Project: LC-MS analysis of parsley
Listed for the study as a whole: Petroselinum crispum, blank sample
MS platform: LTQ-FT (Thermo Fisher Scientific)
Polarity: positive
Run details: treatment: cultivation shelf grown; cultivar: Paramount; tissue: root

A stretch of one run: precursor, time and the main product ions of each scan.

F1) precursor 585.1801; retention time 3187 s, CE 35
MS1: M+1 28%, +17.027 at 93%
mz: [178.028, 231.236, 232.060, 259.153, 291.211, 312.090, 319.227, 347.206, 404.235, 419.335, 435.459, 437.195, 438.516, 451.236, 452.247, 455.044, 455.655, 456.418, 463.059, 483.780, 509.108, 519.270, 525.374, 534.376, 540.532, 541.471, 546.946, 547.975, 553.951, 560.754, 561.446, 566.316, 567.347, 568.369, 575.500, 576.294]
intensity: [10, 16, 10, 17, 20, 9, 8, 18, 10, 19, 15, 48, 13, 10, 24, 88, 11, 20, 17, 10, 11, 13, 17, 10, 9, 33, 10, 27, 11, 12, 12, 67, 100, 21, 8, 9]

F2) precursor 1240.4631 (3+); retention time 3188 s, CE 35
mz: [1115.187, 1135.976, 1140.938, 1148.123, 1157.034, 1158.174, 1164.053, 1168.293, 1169.825, 1170.473, 1173.391, 1178.651, 1179.267, 1180.514, 1181.973, 1185.618, 1186.665, 1187.384, 1189.417, 1190.384, 1191.239, 1192.368, 1193.098, 1195.175, 1195.794, 1196.516, 1202.031, 1202.898, 1206.802, 1216.166, 1218.977, 1221.281, 1224.784, 1679.935, 1753.640, 1754.586]
intensity: [9, 6, 10, 11, 19, 9, 7, 25, 13, 9, 12, 14, 100, 9, 7, 31, 19, 19, 6, 7, 6, 17, 9, 11, 14, 19, 76, 15, 9, 8, 9, 6, 49, 10, 11, 19]

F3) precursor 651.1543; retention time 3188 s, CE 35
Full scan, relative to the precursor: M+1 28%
mz: [271.099, 403.312, 433.090, 475.202, 519.261, 565.259]
intensity: [100, 3, 6, 4, 63, 5]

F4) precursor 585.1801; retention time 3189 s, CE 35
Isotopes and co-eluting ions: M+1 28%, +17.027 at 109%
mz: [222.085, 229.028, 251.288, 306.988, 310.166, 334.324, 336.981, 349.323, 352.378, 419.224, 420.202, 434.344, 437.383, 438.420, 451.214, 452.389, 453.289, 454.729, 455.353, 456.365, 478.138, 484.147, 490.887, 518.404, 522.486, 525.421, 538.720, 547.103, 547.856, 549.017, 552.111, 554.418, 566.228, 567.161, 567.988, 576.067]
intensity: [12, 7, 10, 9, 7, 6, 23, 15, 6, 9, 9, 10, 46, 18, 10, 18, 7, 8, 32, 9, 6, 7, 9, 8, 7, 11, 7, 8, 11, 25, 8, 9, 61, 100, 7, 11]

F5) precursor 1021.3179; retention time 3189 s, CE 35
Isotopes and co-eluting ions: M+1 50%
mz: [379.224, 433.229, 519.260, 561.182, 565.136, 691.300, 709.290, 727.370, 751.294, 778.191, 813.278, 890.020, 921.242, 935.237, 939.291, 957.340, 975.192, 1003.309]
intensity: [3, 5, 51, 5, 2, 5, 5, 5, 2, 3, 6, 5, 3, 2, 26, 23, 100, 12]

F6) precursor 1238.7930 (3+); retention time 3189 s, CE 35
mz: [1114.422, 1132.044, 1140.242, 1141.162, 1146.092, 1146.964, 1151.990, 1153.964, 1156.385, 1157.732, 1162.808, 1163.452, 1167.615, 1168.932, 1172.378, 1175.450, 1178.169, 1179.207, 1184.574, 1185.488, 1186.344, 1189.938, 1191.503, 1194.901, 1200.852, 1201.497, 1206.042, 1213.913, 1214.678, 1218.072, 1223.956, 1671.162, 1678.301, 1709.680, 1752.854, 1809.425]
intensity: [9, 9, 9, 11, 12, 22, 11, 11, 18, 9, 10, 8, 21, 36, 9, 11, 100, 11, 20, 10, 22, 14, 29, 47, 55, 14, 17, 8, 8, 11, 53, 9, 16, 10, 48, 9]

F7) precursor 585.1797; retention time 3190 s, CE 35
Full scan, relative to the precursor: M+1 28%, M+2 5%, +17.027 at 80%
mz: [180.230, 205.089, 227.073, 277.193, 284.075, 291.060, 333.317, 348.936, 351.232, 365.069, 419.370, 424.834, 437.234, 438.284, 452.254, 453.153, 455.162, 466.042, 481.291, 483.739, 494.453, 504.149, 522.548, 525.238, 527.411, 540.483, 541.351, 548.158, 549.297, 552.203, 558.101, 561.166, 566.359, 567.295, 568.534, 575.934]
intensity: [6, 7, 7, 7, 8, 8, 8, 17, 6, 13, 15, 6, 67, 15, 11, 14, 41, 8, 8, 7, 8, 16, 9, 12, 13, 15, 13, 14, 27, 7, 15, 11, 92, 100, 10, 8]

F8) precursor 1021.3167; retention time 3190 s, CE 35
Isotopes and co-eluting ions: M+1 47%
mz: [379.268, 433.071, 518.533, 519.149, 561.231, 691.271, 709.341, 727.364, 751.288, 813.296, 885.374, 890.244, 921.123, 939.222, 957.312, 975.311, 1002.813, 1003.602]
intensity: [3, 3, 2, 36, 3, 3, 4, 8, 2, 6, 2, 5, 2, 23, 15, 100, 6, 4]

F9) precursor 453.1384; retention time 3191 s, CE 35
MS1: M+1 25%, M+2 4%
mz: [178.970, 187.103, 205.076, 231.044, 308.099, 309.209, 336.143, 337.125, 362.857, 371.902, 372.863, 378.852, 379.791, 387.905, 388.778, 399.025, 414.878, 417.164, 434.079, 435.159, 436.385, 437.306, 443.439, 444.318]
intensity: [3, 5, 58, 5, 29, 4, 4, 2, 3, 17, 3, 84, 14, 38, 5, 4, 16, 2, 2, 12, 100, 10, 7, 2]

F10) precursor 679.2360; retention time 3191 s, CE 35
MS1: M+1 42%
mz: [307.197, 311.215, 321.180, 323.236, 337.214, 386.428, 416.242, 434.532, 439.320, 457.479, 459.520, 468.505, 479.482, 482.290, 499.303, 503.212, 517.455, 520.240, 532.466, 547.132, 550.320, 564.499, 589.334, 603.319, 617.458, 618.773, 628.333, 635.072, 641.185, 643.428, 648.150, 649.688, 660.567, 661.511, 662.614, 670.601]
intensity: [11, 9, 13, 12, 20, 25, 26, 9, 24, 12, 13, 13, 10, 18, 24, 19, 9, 11, 16, 17, 95, 9, 10, 11, 9, 26, 14, 31, 19, 13, 19, 9, 54, 100, 10, 14]

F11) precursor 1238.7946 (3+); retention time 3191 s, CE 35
mz: [1103.133, 1123.706, 1130.958, 1139.937, 1146.549, 1157.643, 1159.904, 1162.866, 1166.135, 1167.643, 1168.802, 1172.414, 1178.183, 1179.069, 1184.640, 1185.485, 1186.268, 1189.308, 1189.960, 1191.555, 1194.539, 1195.314, 1196.789, 1201.039, 1206.532, 1215.730, 1218.134, 1220.104, 1221.358, 1224.047, 1650.234, 1661.827, 1671.115, 1674.849, 1678.524, 1752.789]
intensity: [14, 10, 16, 11, 32, 17, 11, 13, 12, 17, 26, 21, 100, 14, 43, 18, 22, 12, 20, 42, 15, 18, 11, 76, 24, 13, 20, 15, 25, 62, 18, 15, 11, 19, 28, 60]

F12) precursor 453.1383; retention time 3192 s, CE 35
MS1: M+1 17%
mz: [169.112, 179.087, 187.110, 205.085, 231.136, 308.150, 309.052, 320.400, 336.175, 362.703, 363.341, 371.883, 372.802, 378.903, 379.800, 387.865, 388.790, 398.912, 414.954, 415.864, 417.185, 435.232, 436.374, 437.278, 443.539, 444.297]
intensity: [2, 2, 4, 57, 4, 36, 4, 3, 3, 2, 2, 17, 3, 94, 10, 44, 3, 2, 20, 2, 3, 9, 100, 15, 6, 4]

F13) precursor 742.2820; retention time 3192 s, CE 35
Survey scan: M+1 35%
mz: [399.257, 417.352, 435.212, 559.241, 577.349, 595.262, 613.318, 649.355, 706.325, 724.327]
intensity: [6, 35, 3, 2, 5, 33, 4, 10, 3, 100]

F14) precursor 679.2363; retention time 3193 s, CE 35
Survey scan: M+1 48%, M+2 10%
mz: [271.142, 273.206, 310.161, 320.191, 328.659, 339.235, 374.074, 380.049, 386.351, 406.296, 416.396, 417.266, 433.311, 437.444, 453.543, 493.463, 503.329, 524.902, 540.271, 546.699, 550.227, 555.518, 564.424, 575.591, 603.283, 609.538, 616.394, 617.788, 619.656, 622.156, 643.436, 647.417, 648.356, 649.707, 660.258, 661.376]
intensity: [16, 12, 12, 10, 9, 35, 9, 14, 15, 17, 42, 27, 11, 12, 9, 10, 9, 16, 13, 9, 60, 9, 10, 9, 9, 11, 10, 17, 21, 9, 12, 24, 12, 29, 83, 100]

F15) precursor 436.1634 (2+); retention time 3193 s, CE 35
mz: [130.057, 162.024, 176.994, 179.011, 234.232, 235.206, 257.234, 260.243, 282.708, 289.217, 298.683, 306.195, 308.094, 320.224, 334.029, 339.385, 362.780, 365.266, 371.724, 376.745, 389.698, 398.652, 399.343, 414.247, 417.285, 418.413, 427.188, 427.826, 489.415, 546.295, 564.263, 565.366, 566.366, 613.347, 693.502, 742.431]
intensity: [5, 4, 6, 9, 7, 3, 5, 3, 3, 8, 9, 4, 100, 15, 5, 4, 60, 6, 96, 3, 7, 38, 4, 13, 12, 11, 69, 8, 4, 4, 86, 7, 11, 5, 4, 5]

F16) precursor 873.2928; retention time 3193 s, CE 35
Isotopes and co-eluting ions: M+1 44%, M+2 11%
mz: [417.386, 418.322, 419.346, 431.404, 435.369, 436.243, 437.732, 547.411, 564.445, 565.409, 566.241, 567.266, 568.292, 583.723, 596.365, 597.375, 614.064, 615.325, 680.619, 681.455, 690.840, 708.399, 724.180, 725.350, 726.324, 742.684, 743.416, 744.249, 776.266, 797.464, 810.339, 828.459, 829.407, 836.581, 854.416, 855.431]
intensity: [9, 14, 9, 9, 54, 21, 12, 21, 39, 75, 27, 12, 7, 8, 27, 56, 27, 68, 9, 15, 13, 8, 8, 87, 100, 27, 96, 95, 12, 12, 12, 31, 18, 9, 71, 78]

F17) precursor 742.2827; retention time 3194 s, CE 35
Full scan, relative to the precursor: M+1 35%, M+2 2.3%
mz: [399.364, 417.305, 435.290, 492.196, 577.325, 595.255, 613.297, 649.397, 706.436, 724.302]
intensity: [8, 45, 5, 2, 6, 32, 4, 10, 4, 100]

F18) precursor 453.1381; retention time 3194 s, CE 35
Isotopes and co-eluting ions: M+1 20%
mz: [187.046, 205.136, 231.032, 308.134, 309.082, 314.352, 336.232, 362.868, 371.714, 378.897, 379.781, 387.891, 388.822, 414.882, 415.761, 434.405, 435.316, 436.393, 437.382, 443.519]
intensity: [3, 45, 4, 22, 3, 2, 5, 2, 9, 100, 9, 38, 3, 14, 3, 3, 7, 64, 7, 4]

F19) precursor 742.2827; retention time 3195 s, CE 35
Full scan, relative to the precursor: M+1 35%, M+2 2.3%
mz: [399.293, 417.290, 418.341, 435.393, 577.401, 595.324, 596.314, 613.345, 649.319, 706.402, 707.435, 724.320, 725.322]
intensity: [9, 43, 6, 5, 6, 32, 7, 5, 9, 5, 2, 100, 27]

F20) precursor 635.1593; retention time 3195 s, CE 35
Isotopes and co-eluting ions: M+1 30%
mz: [255.036, 387.200, 417.255, 459.126, 503.245, 549.177, 616.705]
intensity: [100, 2, 4, 2, 89, 4, 3]

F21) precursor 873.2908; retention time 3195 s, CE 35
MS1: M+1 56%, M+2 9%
mz: [257.170, 418.481, 419.405, 435.295, 436.365, 437.329, 562.651, 564.299, 565.283, 566.348, 567.387, 568.385, 595.839, 596.653, 597.482, 614.411, 615.477, 624.488, 682.629, 717.538, 724.212, 725.395, 726.315, 742.685, 743.345, 744.333, 762.173, 784.488, 797.468, 798.412, 810.452, 811.398, 828.488, 854.058, 855.195, 856.074]
intensity: [5, 7, 7, 23, 18, 19, 5, 61, 59, 22, 7, 8, 8, 6, 37, 32, 53, 5, 5, 5, 6, 71, 60, 17, 73, 90, 8, 8, 7, 7, 16, 15, 38, 29, 100, 10]

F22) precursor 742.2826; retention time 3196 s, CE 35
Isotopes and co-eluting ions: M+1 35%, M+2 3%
mz: [399.320, 417.359, 435.396, 577.417, 595.250, 613.302, 649.361, 706.374, 724.307]
intensity: [9, 42, 4, 6, 33, 5, 11, 7, 100]

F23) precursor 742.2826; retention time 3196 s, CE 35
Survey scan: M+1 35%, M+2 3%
mz: [399.237, 417.315, 418.351, 435.367, 577.265, 595.273, 596.302, 613.352, 649.323, 706.374, 724.284, 725.326]
intensity: [8, 43, 3, 4, 5, 29, 4, 5, 8, 5, 100, 14]

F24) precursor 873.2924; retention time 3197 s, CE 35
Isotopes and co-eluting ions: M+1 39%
mz: [419.352, 435.308, 436.339, 437.180, 451.491, 453.257, 488.844, 564.289, 565.352, 566.360, 567.266, 568.201, 595.306, 596.342, 597.336, 612.552, 613.611, 614.473, 615.391, 651.374, 694.426, 698.183, 699.567, 725.289, 726.382, 742.383, 743.400, 744.439, 797.265, 798.406, 810.466, 811.429, 828.210, 829.279, 854.427, 855.434]
intensity: [12, 19, 37, 9, 9, 15, 5, 30, 54, 19, 10, 10, 9, 14, 23, 5, 13, 16, 33, 9, 6, 8, 13, 58, 89, 30, 100, 76, 7, 10, 14, 11, 29, 16, 32, 58]

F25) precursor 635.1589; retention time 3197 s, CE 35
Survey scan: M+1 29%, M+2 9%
mz: [255.103, 387.259, 417.172, 459.291, 503.181, 549.253]
intensity: [100, 2, 4, 4, 91, 4]

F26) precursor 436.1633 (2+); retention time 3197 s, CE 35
mz: [130.042, 177.024, 179.146, 229.130, 234.146, 235.175, 257.212, 272.855, 282.535, 289.200, 298.532, 306.196, 308.060, 310.328, 311.292, 320.285, 328.261, 329.338, 334.295, 362.768, 371.757, 397.986, 398.754, 399.387, 404.770, 414.335, 417.320, 418.379, 426.379, 427.329, 564.256, 565.346, 566.328, 613.296, 618.437, 742.444]
intensity: [5, 7, 6, 4, 57, 17, 5, 4, 4, 8, 9, 5, 90, 21, 17, 15, 10, 6, 4, 78, 100, 4, 37, 4, 5, 22, 15, 9, 31, 78, 78, 4, 13, 5, 5, 6]

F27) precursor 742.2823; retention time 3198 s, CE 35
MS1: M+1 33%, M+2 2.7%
mz: [399.278, 417.306, 418.335, 435.288, 577.333, 595.288, 596.371, 613.313, 649.340, 706.325, 724.343, 725.430]
intensity: [8, 41, 5, 4, 6, 31, 4, 5, 8, 5, 100, 15]

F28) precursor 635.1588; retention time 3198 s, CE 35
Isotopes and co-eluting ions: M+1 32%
mz: [255.075, 417.177, 459.312, 503.255, 549.186]
intensity: [100, 6, 3, 88, 5]

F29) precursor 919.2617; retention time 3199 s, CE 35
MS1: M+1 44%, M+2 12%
mz: [271.109, 272.148, 323.251, 325.117, 337.108, 421.333, 433.368, 487.410, 560.210, 611.232, 617.074, 727.270, 755.850, 770.930, 771.727, 789.431, 790.223, 793.505, 822.409, 866.939, 871.539, 882.327, 883.480, 886.466, 889.128, 889.801, 900.235, 901.356, 906.712]
intensity: [12, 2, 5, 2, 6, 2, 8, 5, 3, 2, 3, 5, 4, 4, 2, 15, 9, 4, 2, 2, 3, 3, 2, 5, 100, 4, 8, 13, 5]

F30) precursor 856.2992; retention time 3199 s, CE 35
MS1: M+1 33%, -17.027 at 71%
mz: [274.063, 275.303, 341.293, 374.238, 467.563, 481.551, 497.169, 499.330, 514.279, 518.454, 520.661, 523.359, 549.490, 576.546, 626.777, 627.605, 631.944, 645.902, 650.754, 652.063, 663.274, 670.280, 675.537, 693.707, 697.447, 708.287, 723.570, 726.310, 727.338, 770.011, 780.422, 795.716, 800.289, 811.474, 820.902, 837.920]
intensity: [9, 8, 9, 12, 10, 9, 11, 7, 9, 9, 7, 8, 8, 10, 13, 14, 11, 8, 10, 8, 9, 11, 11, 16, 15, 24, 9, 43, 38, 9, 12, 14, 14, 10, 7, 100]

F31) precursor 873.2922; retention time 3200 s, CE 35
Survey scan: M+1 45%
mz: [308.321, 377.750, 419.316, 435.284, 436.112, 437.176, 453.252, 491.388, 548.472, 562.392, 564.451, 565.309, 566.335, 597.445, 598.358, 615.368, 616.238, 664.183, 669.433, 683.546, 708.480, 725.835, 726.438, 727.430, 744.272, 745.368, 766.960, 811.422, 812.406, 829.051, 829.729, 837.449, 838.355, 843.001, 855.333, 856.314]
intensity: [6, 4, 10, 7, 4, 4, 7, 5, 5, 4, 11, 7, 24, 26, 13, 50, 7, 4, 5, 6, 10, 28, 86, 24, 100, 17, 4, 7, 4, 11, 11, 12, 8, 8, 62, 16]

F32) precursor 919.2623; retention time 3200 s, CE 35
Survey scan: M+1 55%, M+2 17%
mz: [271.109, 318.843, 323.232, 337.380, 396.980, 433.056, 513.299, 560.537, 594.388, 617.281, 671.826, 727.127, 755.714, 757.146, 771.440, 782.135, 789.471, 790.423, 838.785, 843.414, 854.601, 855.849, 857.074, 871.541, 883.894, 886.319, 889.163, 900.316, 901.394, 907.384]
intensity: [12, 2, 7, 8, 3, 24, 2, 2, 5, 7, 2, 7, 3, 3, 4, 2, 9, 5, 3, 2, 2, 2, 3, 5, 3, 7, 100, 21, 20, 5]

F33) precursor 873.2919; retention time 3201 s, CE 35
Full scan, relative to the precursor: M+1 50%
mz: [271.221, 272.193, 274.178, 418.427, 419.266, 423.002, 434.438, 435.175, 436.856, 453.219, 517.483, 548.453, 565.616, 566.623, 582.423, 596.232, 597.238, 598.288, 615.239, 616.285, 668.940, 682.415, 708.532, 726.281, 727.363, 743.760, 744.412, 745.448, 798.301, 811.625, 827.034, 829.013, 829.618, 841.408, 855.338, 856.197]
intensity: [3, 3, 4, 5, 7, 4, 4, 3, 4, 7, 4, 4, 10, 21, 3, 4, 13, 7, 26, 4, 4, 4, 4, 61, 23, 15, 100, 19, 7, 7, 3, 7, 5, 3, 43, 12]

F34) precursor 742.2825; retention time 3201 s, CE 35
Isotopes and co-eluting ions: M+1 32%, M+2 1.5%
mz: [399.194, 400.380, 401.345, 417.257, 418.284, 419.439, 435.492, 436.365, 452.210, 493.437, 577.348, 578.252, 579.335, 595.250, 596.263, 597.290, 614.300, 615.326, 649.185, 650.350, 651.412, 707.522, 708.324, 725.340, 726.402]
intensity: [6, 7, 3, 29, 33, 11, 3, 3, 2, 2, 3, 8, 7, 6, 26, 20, 4, 4, 2, 10, 7, 5, 5, 100, 80]

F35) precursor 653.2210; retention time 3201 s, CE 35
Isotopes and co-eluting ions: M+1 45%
mz: [271.093, 272.108, 273.189, 313.113, 323.238, 325.233, 341.202, 345.363, 404.239, 433.174, 434.278, 476.368, 519.351, 520.204, 521.187, 566.200, 567.204, 607.173, 609.472, 634.599, 635.374]
intensity: [91, 100, 14, 4, 3, 15, 2, 2, 3, 2, 7, 6, 26, 84, 25, 6, 2, 2, 2, 6, 12]

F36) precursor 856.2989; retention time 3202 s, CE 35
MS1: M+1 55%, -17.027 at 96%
mz: [327.274, 341.234, 342.036, 355.218, 369.973, 403.267, 451.160, 472.550, 540.320, 544.724, 548.488, 576.525, 586.337, 633.629, 644.654, 653.287, 677.529, 693.438, 701.623, 703.700, 708.352, 709.511, 725.475, 726.333, 727.394, 728.442, 776.287, 781.223, 782.562, 785.242, 812.308, 819.205, 824.072, 825.736, 837.895, 838.548]
intensity: [7, 6, 6, 6, 11, 6, 6, 7, 9, 7, 9, 8, 17, 8, 8, 17, 21, 32, 7, 9, 11, 20, 8, 37, 35, 11, 6, 9, 8, 14, 23, 15, 7, 9, 100, 33]

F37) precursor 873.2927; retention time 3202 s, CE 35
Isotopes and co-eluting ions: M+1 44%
mz: [411.423, 417.161, 418.732, 419.456, 435.258, 437.191, 453.261, 537.371, 548.266, 564.486, 566.407, 567.367, 568.353, 579.252, 597.270, 598.351, 615.281, 616.367, 709.362, 725.715, 726.347, 727.487, 743.675, 744.347, 745.352, 751.426, 767.848, 798.448, 799.102, 807.358, 829.314, 830.419, 842.996, 843.754, 855.323, 856.589]
intensity: [4, 5, 8, 19, 5, 13, 7, 4, 6, 9, 14, 5, 7, 7, 21, 7, 33, 6, 4, 14, 81, 21, 12, 100, 13, 4, 4, 5, 5, 4, 8, 10, 5, 10, 50, 16]

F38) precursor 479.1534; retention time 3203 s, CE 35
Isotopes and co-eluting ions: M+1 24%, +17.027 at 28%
mz: [178.232, 231.118, 272.192, 296.958, 300.331, 308.200, 315.149, 331.226, 332.206, 333.397, 337.079, 347.087, 348.904, 350.076, 375.055, 393.198, 394.978, 399.730, 414.378, 415.437, 417.400, 423.459, 425.307, 433.237, 434.297, 435.332, 437.342, 440.990, 441.710, 443.214, 446.504, 449.319, 450.292, 460.230, 461.290, 463.240]
intensity: [9, 95, 5, 5, 6, 31, 22, 19, 20, 5, 5, 6, 7, 14, 15, 5, 5, 8, 11, 13, 6, 6, 8, 11, 5, 21, 7, 6, 7, 7, 5, 9, 18, 74, 100, 33]

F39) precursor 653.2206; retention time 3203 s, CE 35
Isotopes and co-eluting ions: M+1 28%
mz: [271.119, 272.119, 273.182, 313.011, 323.193, 325.240, 403.362, 434.179, 475.435, 476.237, 519.179, 520.231, 521.214, 565.587, 566.284, 608.289, 609.427, 634.434, 635.389]
intensity: [100, 82, 13, 2, 4, 6, 2, 5, 3, 2, 22, 87, 24, 6, 6, 4, 3, 4, 5]

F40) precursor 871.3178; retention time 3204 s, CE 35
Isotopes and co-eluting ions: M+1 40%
mz: [273.928, 310.308, 311.375, 417.241, 435.360, 451.310, 479.331, 489.282, 499.173, 502.811, 529.238, 533.545, 546.390, 564.243, 566.342, 595.373, 613.415, 667.467, 697.717, 721.512, 724.334, 725.157, 740.701, 742.299, 778.761, 783.665, 796.368, 808.643, 809.824, 827.335, 834.302, 848.664, 852.630, 853.488]
intensity: [3, 4, 2, 45, 20, 3, 2, 4, 3, 2, 2, 2, 10, 47, 5, 15, 24, 2, 3, 3, 71, 2, 3, 100, 2, 3, 9, 3, 6, 16, 2, 3, 13, 54]
